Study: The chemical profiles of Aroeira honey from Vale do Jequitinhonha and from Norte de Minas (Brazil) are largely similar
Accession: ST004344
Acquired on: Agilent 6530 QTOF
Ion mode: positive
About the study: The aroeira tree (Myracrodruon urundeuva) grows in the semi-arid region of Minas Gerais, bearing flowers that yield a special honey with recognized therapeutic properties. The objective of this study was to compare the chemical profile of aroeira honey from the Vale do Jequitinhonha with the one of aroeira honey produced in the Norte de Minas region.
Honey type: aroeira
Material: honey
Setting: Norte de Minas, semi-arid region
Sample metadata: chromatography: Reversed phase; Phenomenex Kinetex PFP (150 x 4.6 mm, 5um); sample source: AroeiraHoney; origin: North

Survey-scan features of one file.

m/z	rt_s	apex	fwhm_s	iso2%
149.023	71	7.6e4	11	-
922.010	71	3.7e4	9	3
121.051	71	2.7e4	9	-
106.065	87	6.8e3	4	-
116.976	89	6.2e3	63	-
136.931	106	5.8e3	52	-
106.066	107	7.9e3	3	-
301.142	107	2.5e4	6	4
150.027	107	7.8e3	6	-
106.065	124	7.8e3	3	-
301.142	125	2.3e4	5	3
120.953	125	6.6e3	6	-
102.944	125	6.3e3	5	-
110.009	125	5.4e4	4	-
182.963	125	4.5e4	2	-
182.902	125	1.7e4	3	-
172.934	125	1.5e4	3	-
184.960	125	1.3e4	3	14
183.964	125	1.2e4	3	-
112.007	125	9.3e3	4	-
111.010	125	9.3e3	4	-
174.931	125	8.9e3	3	-
101.977	125	6.3e3	4	-
108.963	125	6.2e3	2	-
127.024	126	8.6e3	3	-
169.894	126	7.5e3	4	-
109.029	127	5.9e3	8	-
429.241	133	1.2e4	6	-
274.874	134	6.6e3	3	-
122.925	135	2.5e4	3	-
112.896	135	1.6e4	4	-
290.848	135	1.4e4	2	-
206.886	135	9.3e3	2	-
114.893	135	7.8e3	4	-
317.116	136	7.6e3	4	-
959.966	137	9.1e3	6	-
380.096	137	4.0e4	3	11
364.121	137	1.5e4	3	-
162.076	137	6.7e3	4	-
110.072	138	1.6e4	4	-
